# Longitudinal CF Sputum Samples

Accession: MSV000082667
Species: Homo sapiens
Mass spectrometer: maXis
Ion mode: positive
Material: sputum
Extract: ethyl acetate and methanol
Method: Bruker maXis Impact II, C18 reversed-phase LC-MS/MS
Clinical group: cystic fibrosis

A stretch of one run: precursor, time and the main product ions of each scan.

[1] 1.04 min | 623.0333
623.0259   870, 558.0148   275, 541.0070   480, 540.0090   1000, 539.6659   287, 525.3812   147, 525.2629   137, 507.2973   159, 478.0484   207, 477.9934   236, 476.0057   403, 471.9381   173, 455.9795   205, 455.0406   229, 449.0950   164, 416.9605   161, 415.9722   243, 411.9733   137, 393.9810   231, 370.1514   145, 367.1539   169, 366.9659   159, 354.0162   152, 331.9457   473, 330.9284   145, 309.9568   159, 308.9325   183, 290.0064   166, 253.1135   145, 247.9462   142, 244.1265   181, 185.0512   176, 167.9465   159, 144.0013   145

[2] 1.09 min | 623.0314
623.0300   1000, 578.0054   234, 543.0040   156, 540.0060   749, 477.9818   380, 457.9654   198, 444.9778   139, 435.0026   143, 415.9959   185, 413.9736   141, 393.9627   232, 391.9138   171, 383.0232   141, 380.9568   147, 340.9023   147, 333.9719   130, 316.9784   185, 298.9807   168, 295.1205   226, 269.9367   149, 262.8935   124, 243.1761   168, 203.0494   313, 164.9350   141

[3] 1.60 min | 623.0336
623.0312   1000, 603.0219   91, 573.9122   120, 558.0192   131, 540.0019   630, 486.4334   116, 480.0805   94, 477.9883   318, 475.9875   227, 466.9544   90, 455.9820   114, 446.4281   173, 445.0406   199, 445.0002   100, 444.7963   90, 424.8561   113, 415.9694   91, 411.9872   110, 410.4122   133, 396.8996   103, 393.9692   170, 371.9685   90, 363.1941   99, 359.1523   93, 357.8621   154, 331.9511   225, 318.8362   111, 308.9278   127, 301.0101   113, 292.9247   94, 291.9294   91, 268.0815   93, 234.9032   97, 187.0635   145, 126.9897   120, 125.9933   219

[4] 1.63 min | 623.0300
623.0354   1000, 559.0118   82, 540.1359   137, 540.0087   497, 506.5323   103, 486.7980   123, 478.9935   93, 456.0032   196, 453.0828   132, 436.1935   134, 433.8640   81, 415.9726   78, 413.9731   219, 393.9701   86, 384.9990   95, 357.1298   137, 345.9756   126, 335.0029   129, 312.9531   86, 219.0449   107, 162.0181   89

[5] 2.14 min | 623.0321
623.0247   1000, 609.2519   109, 558.0156   128, 540.0125   610, 519.0009   156, 518.0037   190, 492.5032   188, 478.9842   109, 478.0270   135, 477.9800   326, 475.9865   243, 472.7813   147, 455.9800   232, 416.9802   115, 413.9723   244, 408.4139   198, 406.8229   123, 376.9807   130, 351.9618   169, 331.9599   120, 327.8291   128, 239.0954   159, 186.9631   109

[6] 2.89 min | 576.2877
576.2851   1000, 566.0508   105, 561.2992   118, 559.9500   100, 556.9673   108, 548.2967   101, 524.6429   105, 523.7885   98, 517.6932   101, 514.1738   107, 495.5066   99, 479.2481   108, 460.2398   107, 456.1890   97, 417.6631   117, 376.2245   102, 367.1781   116, 362.2023   98, 358.1671   117, 355.1612   98, 349.1788   110, 348.1615   165, 336.1928   107, 329.1241   107, 321.1760   239, 320.1731   292, 297.1317   106, 229.1533   239, 226.1199   136, 217.0811   120, 215.1490   105, 187.1093   100, 147.1166   171, 136.0803   100, 129.1088   163, 110.0702   142

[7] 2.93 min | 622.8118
622.8145   245, 620.5439   89, 620.3588   113, 607.8228   97, 605.2775   93, 562.2181   90, 554.5292   143, 540.0095   123, 521.7615   86, 513.7596   86, 510.2192   100, 507.7635   179, 507.2704   421, 477.2603   105, 465.2166   111, 465.1570   86, 464.7230   357, 460.7417   90, 456.2244   87, 447.7426   86, 419.2215   87, 414.2628   86, 395.1632   97, 391.6863   87, 362.2048   85, 359.1830   90, 307.1621   96, 306.1267   85, 246.1565   95, 243.1285   161, 231.0927   149, 229.1229   179, 204.1036   220, 203.1061   1000, 166.0913   135, 116.0912   98

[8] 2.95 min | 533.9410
533.9393   160, 531.7810   84, 531.3596   85, 525.3233   101, 425.2602   80, 396.2220   151, 354.1370   83, 333.1636   90, 325.1868   151, 301.1086   107, 293.1139   91, 284.1245   112, 282.1826   153, 278.1513   276, 241.1369   128, 240.1352   154, 231.0972   1000, 229.1344   99, 226.1531   120, 221.1295   81, 217.1160   127, 215.1368   93, 213.0875   243, 211.1451   137, 203.1034   958, 201.1249   83, 185.0934   109, 183.1512   177, 173.0911   194, 168.0695   82, 159.0830   99, 141.1044   103, 140.0733   151, 129.1038   503, 110.0759   128, 104.0569   156

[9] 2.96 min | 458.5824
442.2837   426, 426.2578   364, 373.1402   549, 362.2105   359, 348.6565   351, 343.1615   413, 329.1499   392, 327.1907   357, 326.1874   367, 303.1591   398, 302.1186   346, 272.1595   872, 245.0837   398, 233.1496   523, 231.1049   357, 230.1170   629, 230.0762   772, 229.1550   682, 225.1076   421, 215.1408   836, 203.0661   362, 201.1239   1000, 201.0848   372, 197.1028   608, 185.0917   431, 173.0603   390, 166.0866   395, 147.1147   357, 145.0587   426, 132.1030   369, 130.0905   428, 129.1054   739, 126.0596   380, 116.0720   618, 113.0756   464, 86.0999   731

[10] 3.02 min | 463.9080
461.7515   167, 454.2343   229, 424.1455   169, 355.1691   166, 354.1681   155, 323.2134   173, 306.1608   149, 287.0991   171, 277.1168   340, 273.1271   198, 265.1523   135, 263.1381   231, 253.1638   182, 246.1231   143, 243.1256   202, 228.1337   153, 227.1058   210, 221.1051   234, 216.0932   164, 215.1395   1000, 202.1252   137, 201.1246   316, 201.0896   136, 199.1080   137, 182.0803   202, 169.1405   219, 166.0670   172, 156.0822   223, 153.0659   174, 132.1073   204, 129.1011   278, 120.0830   197, 113.0746   138, 110.0749   365, 104.0608   132, 86.1022   226

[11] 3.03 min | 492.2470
453.2496   89, 448.2823   115, 437.1697   82, 433.2092   85, 427.2538   102, 397.1928   94, 376.7118   95, 355.1981   93, 343.1898   201, 325.1773   87, 263.1421   340, 251.1007   92, 243.1325   144, 242.1245   138, 231.1090   146, 230.1122   1000, 230.0863   214, 229.1538   126, 229.1185   107, 224.1054   99, 215.0546   86, 202.1175   180, 201.1232   96, 199.1811   121, 195.0803   114, 185.0619   121, 182.0858   143, 172.1073   89, 157.1330   103, 157.0966   107, 155.0828   170, 146.1400   94, 132.1063   90, 119.0847   241, 112.0888   111, 86.1023   82

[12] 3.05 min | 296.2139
296.2119   812, 282.2025   142, 275.1982   135, 274.1990   359, 256.1877   347, 238.1742   333, 225.1485   132, 211.1896   116, 186.1494   357, 179.0671   126, 174.1562   219, 169.1176   125, 166.0850   128, 158.1191   1000, 156.1385   146, 151.0786   185, 140.1453   143, 138.0686   164, 136.0755   135, 129.1043   239, 124.1241   116, 123.1159   361, 121.1017   220, 120.0832   283, 116.1088   302, 116.0723   672, 115.0771   147, 113.0663   292, 110.0996   173, 110.0790   150, 104.0567   225, 101.0314   146, 100.0939   152, 98.0984   510, 87.0475   118, 84.0855   122

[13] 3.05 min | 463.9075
461.7491   221, 454.2374   199, 424.1461   176, 396.1510   172, 378.1348   141, 357.2148   224, 356.1415   194, 354.6778   114, 354.1715   238, 352.1967   112, 295.1603   134, 267.1059   259, 231.0987   106, 228.1779   124, 228.1327   114, 227.0992   214, 226.0853   119, 221.1017   159, 216.1453   146, 216.0983   314, 215.1394   1000, 201.1264   105, 187.1101   153, 185.0540   171, 172.1131   121, 166.0820   122, 159.0852   105, 150.0601   139, 110.0741   679

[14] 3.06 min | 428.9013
420.2148   254, 381.2255   320, 379.6610   165, 353.2405   157, 292.1180   182, 282.1792   167, 275.1384   157, 274.1522   206, 245.1319   158, 235.1184   160, 231.1482   179, 229.1582   271, 229.1185   274, 221.1028   187, 217.1278   131, 217.0824   243, 216.1421   126, 215.1366   658, 209.0961   157, 201.1259   520, 201.0915   169, 187.1112   174, 186.1195   130, 186.0855   145, 183.1449   123, 173.1285   339, 169.1092   183, 167.1129   130, 157.0625   169, 154.1002   123, 136.0806   136, 133.0620   338, 129.1038   1000, 120.0808   272, 110.0744   304, 84.0861   245

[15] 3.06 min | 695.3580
695.3609   1000, 692.3328   58, 678.2933   59, 643.3307   118, 638.2213   62, 637.5774   58, 620.3165   53, 613.3205   58, 596.9786   52, 588.2795   88, 582.3448   53, 573.7192   110, 564.2289   59, 561.2307   77, 550.2220   60, 515.2378   72, 514.2581   67, 499.5016   84, 483.2149   66, 483.1496   52, 482.2307   94, 481.2117   273, 461.1764   59, 440.5022   71, 433.2299   81, 421.2217   54, 413.1776   61, 356.1560   56, 346.1317   63, 342.1182   67, 316.1467   75, 262.1151   57, 215.1918   56, 215.1380   144, 186.1301   60, 166.0545   69

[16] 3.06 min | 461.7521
461.7510   397, 459.3136   118, 455.2508   125, 454.2411   271, 428.2495   113, 424.1451   116, 378.1362   115, 357.7193   133, 354.1745   149, 352.2026   145, 348.1782   115, 330.1671   106, 316.1757   152, 314.6741   142, 295.1697   117, 267.1098   248, 263.1424   148, 244.0921   136, 229.1207   124, 228.1335   120, 227.1029   205, 216.1410   152, 216.1029   214, 215.1393   1000, 215.1008   219, 204.1000   122, 201.1267   148, 197.1286   153, 188.1026   108, 187.1062   113, 182.0809   199, 165.0557   192, 136.0801   155, 129.1071   144, 120.0818   192, 110.0735   315

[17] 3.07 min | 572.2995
550.8062   166, 543.2739   172, 528.2753   166, 521.2554   398, 508.2684   281, 507.7657   448, 507.2667   751, 498.7448   172, 490.2847   297, 465.2295   695, 464.7271   267, 457.2079   264, 456.2086   542, 455.7193   208, 450.7300   201, 447.1979   275, 442.2267   387, 428.1778   218, 424.2179   245, 424.1796   241, 416.1988   362, 410.1973   181, 337.6910   485, 313.1864   758, 258.1056   179, 231.0965   1000, 229.1557   600, 228.1364   200, 226.1556   165, 215.1108   170, 213.0874   170, 203.1041   470, 187.1069   183, 129.1045   609, 120.0814   286, 119.0835   168

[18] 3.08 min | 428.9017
422.2326   131, 420.7334   219, 420.2180   273, 412.2084   157, 400.2376   127, 396.1609   123, 378.1757   111, 347.1307   141, 339.1837   120, 300.1575   208, 298.1467   118, 298.1002   122, 281.1247   145, 250.1004   114, 246.1335   165, 234.1069   114, 229.1539   323, 229.1232   141, 227.1016   110, 217.0785   213, 215.1373   400, 201.1271   280, 199.1044   116, 186.1219   114, 182.0855   119, 173.1290   182, 159.0979   140, 155.0850   134, 143.1210   159, 137.0853   136, 133.0608   258, 129.1046   1000, 124.0886   224, 115.0889   138, 86.0992   229, 84.0849   163

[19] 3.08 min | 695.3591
695.3577   1000, 693.3771   100, 693.3237   85, 692.3381   164, 684.3624   98, 663.6820   90, 647.3535   85, 639.9892   96, 617.2709   116, 613.3297   155, 594.2636   85, 588.7357   117, 579.2897   86, 568.6803   84, 568.3130   115, 515.2348   87, 497.2272   145, 481.2114   508, 439.2229   109, 431.1722   84, 426.1913   88, 411.1661   102, 342.2044   99, 323.1971   94, 294.6859   113, 265.1587   100, 259.1623   94, 259.0956   160, 229.1661   84, 215.1372   158, 214.1187   112, 211.1446   99, 169.0994   128, 147.0791   145, 116.0717   100, 110.0760   159

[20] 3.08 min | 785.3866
785.3878   1000, 783.4246   95, 781.8892   63, 779.0370   73, 773.8754   60, 730.3341   71, 694.1780   56, 688.7711   71, 673.6732   56, 669.2808   278, 668.7845   57, 666.3602   93, 663.8592   65, 624.3479   76, 598.8153   79, 598.7701   88, 589.2883   60, 587.2402   65, 578.2139   58, 575.5913   73, 551.7038   79, 536.2454   118, 501.2499   60, 483.2278   65, 451.1768   56, 440.2485   98, 406.1860   63, 381.2175   76, 378.2097   70, 359.1310   73, 342.1503   71, 316.1405   76, 297.1912   56, 269.1264   105, 267.1115   68, 243.1351   60

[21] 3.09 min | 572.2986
543.2817   567, 525.2646   312, 521.2584   387, 507.2651   633, 487.2596   318, 465.2212   868, 464.7199   778, 456.2123   359, 455.7096   351, 450.7229   548, 447.2238   287, 442.2245   1000, 429.2328   309, 416.6897   314, 416.1958   809, 414.2340   361, 406.2076   309, 359.1941   362, 338.1950   351, 314.1836   445, 313.1818   412, 285.1744   314, 278.1504   292, 245.0802   354, 231.1004   626, 230.1077   289, 229.1561   978, 229.1185   454, 216.1377   375, 215.1434   769, 213.0863   622, 203.1025   922, 185.0922   317, 136.0783   298, 129.1048   916, 102.0576   277

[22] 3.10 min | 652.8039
652.8085   1000, 650.8455   61, 650.2921   71, 649.2935   81, 601.8409   56, 579.3028   60, 542.1580   82, 539.0939   67, 535.6226   63, 486.7807   60, 473.2421   61, 461.7539   66, 457.2119   64, 436.2555   67, 434.6731   57, 428.2663   79, 410.1300   56, 373.1667   86, 355.1581   69, 338.6823   56, 315.1366   56, 276.1546   70, 245.1279   76, 244.1320   67, 243.1363   85, 231.0971   86, 219.1486   56, 215.1339   80, 212.1142   57, 209.0946   81, 204.0888   60, 199.1174   64, 155.0840   87, 136.0773   67, 129.1050   115, 84.0858   68

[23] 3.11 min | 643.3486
643.3434   1000, 641.3615   230, 641.2863   161, 640.2765   304, 628.2989   141, 593.3652   144, 576.3046   167, 562.3277   138, 546.7333   167, 541.8400   137, 526.8008   297, 525.2910   159, 521.6700   131, 512.2444   220, 511.2581   152, 510.2479   171, 499.2498   153, 495.2507   185, 469.1896   171, 445.1749   145, 440.2232   133, 430.2534   159, 414.2282   163, 385.2220   158, 381.1644   144, 369.1751   132, 359.7291   135, 303.1549   134, 292.1638   234, 260.1580   157, 243.1360   181, 201.1205   156, 187.1056   206, 166.0838   197, 129.1037   179, 115.0889   140

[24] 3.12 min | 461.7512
461.7504   492, 459.3106   108, 454.2370   316, 440.3017   104, 424.1432   101, 404.2475   91, 396.1511   144, 386.2309   89, 382.2112   97, 378.1412   153, 357.2217   181, 356.1434   236, 354.1670   180, 316.1749   113, 314.6766   190, 299.7054   172, 267.1087   282, 253.1676   94, 244.0928   98, 229.1213   102, 228.1285   108, 221.1053   89, 216.1393   132, 216.0990   173, 215.1388   1000, 201.1227   300, 187.1086   96, 185.1271   89, 182.0811   229, 171.1120   107, 136.0766   222, 129.1041   262, 120.0836   102, 112.0897   121, 110.0745   694, 86.1003   145

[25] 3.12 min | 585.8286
585.8312   1000, 584.2435   163, 583.2753   150, 583.2391   134, 577.9784   125, 536.7368   125, 528.2337   115, 526.8096   124, 526.2983   184, 513.7450   114, 512.2792   105, 480.7358   112, 474.2683   107, 473.2343   120, 471.2552   149, 462.7623   146, 461.7633   105, 454.8973   122, 440.2523   136, 438.2758   135, 435.2100   139, 420.2163   112, 396.1433   110, 380.7150   108, 358.1779   111, 357.2188   156, 343.1616   130, 335.6866   146, 292.1616   113, 277.1237   108, 245.1360   134, 229.1515   125, 183.1505   157, 129.1036   333, 101.0719   132, 84.0821   113

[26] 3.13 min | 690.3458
688.3640   203, 670.3508   120, 595.3312   106, 567.2703   141, 543.2691   177, 541.3099   198, 506.2209   252, 472.2014   147, 440.1750   107, 435.1908   1000, 399.1837   103, 360.1749   147, 344.1397   111, 339.1616   109, 327.1735   105, 287.1861   105, 286.1367   115, 273.1251   110, 268.1290   189, 256.1743   120, 251.1087   146, 250.1178   103, 233.0972   203, 227.1022   107, 195.0967   104, 190.0524   107, 189.0895   224, 186.1231   118, 185.1279   165, 185.0906   200, 171.1181   210, 159.0960   125, 150.0594   139, 136.0781   124, 120.0824   153, 70.0672   107

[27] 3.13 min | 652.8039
652.8064   1000, 650.3912   56, 612.9484   60, 603.3369   64, 600.3354   59, 566.3463   61, 549.2491   77, 516.2165   77, 515.2922   65, 510.7483   56, 501.2870   66, 489.5159   58, 486.6870   64, 486.2411   68, 478.2044   60, 474.2276   61, 473.2456   67, 429.2224   63, 394.1523   67, 385.2080   55, 373.1526   61, 372.1747   81, 370.1709   66, 369.1416   58, 355.1683   61, 354.1858   62, 342.2140   74, 337.1472   86, 331.1696   87, 276.1551   57, 269.0888   62, 226.1179   194, 220.0903   54, 213.0893   55, 203.0701   56, 129.1043   235

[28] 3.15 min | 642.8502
642.8508   1000, 641.3486   102, 640.3201   102, 639.2936   61, 632.3885   61, 612.2421   64, 594.3357   71, 577.3339   63, 556.6125   68, 538.2560   75, 526.2938   68, 512.7164   64, 497.2842   63, 488.2639   63, 461.2060   89, 454.7005   72, 447.2052   92, 433.2062   98, 431.2496   119, 421.2187   82, 414.2388   117, 398.2296   71, 370.1627   69, 362.1344   281, 342.1286   76, 293.1103   61, 292.1683   81, 277.1553   62, 263.0674   104, 247.1462   87, 245.1848   71, 234.1108   81, 136.0763   149, 133.0602   124, 129.1071   276, 119.0896   68

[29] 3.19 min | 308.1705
295.2013   98, 285.2000   106, 268.1992   96, 268.1777   158, 253.1685   265, 251.1507   113, 251.0965   92, 243.1609   127, 238.1612   93, 238.0573   136, 237.1376   80, 223.1581   112, 211.1443   102, 202.1267   303, 201.1218   513, 199.1624   104, 185.1028   241, 184.0977   106, 166.0855   213, 166.0570   81, 165.0545   344, 157.1108   172, 147.0639   89, 147.0463   176, 140.0838   110, 139.0866   171, 138.0664   95, 136.0768   1000, 129.1027   420, 123.0467   278, 119.0525   452, 112.0927   256, 110.0741   210, 91.0567   180, 86.1008   194, 84.0845   151

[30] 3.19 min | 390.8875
383.1979   118, 366.1524   110, 344.2042   147, 339.2341   111, 338.1522   132, 292.1653   145, 281.1218   145, 264.1018   98, 263.1243   246, 261.1385   118, 253.1275   207, 246.1406   141, 245.0885   105, 242.1108   102, 235.1148   183, 233.1298   180, 232.1390   144, 229.1582   195, 213.1424   96, 209.1020   385, 201.1200   114, 199.1077   106, 189.1194   148, 183.1485   162, 181.1309   133, 175.0952   157, 147.0455   143, 136.0769   206, 129.1042   1000, 128.0933   214, 127.0903   193, 124.0901   462, 120.0868   164, 120.0679   192, 113.0749   150, 84.0839   162
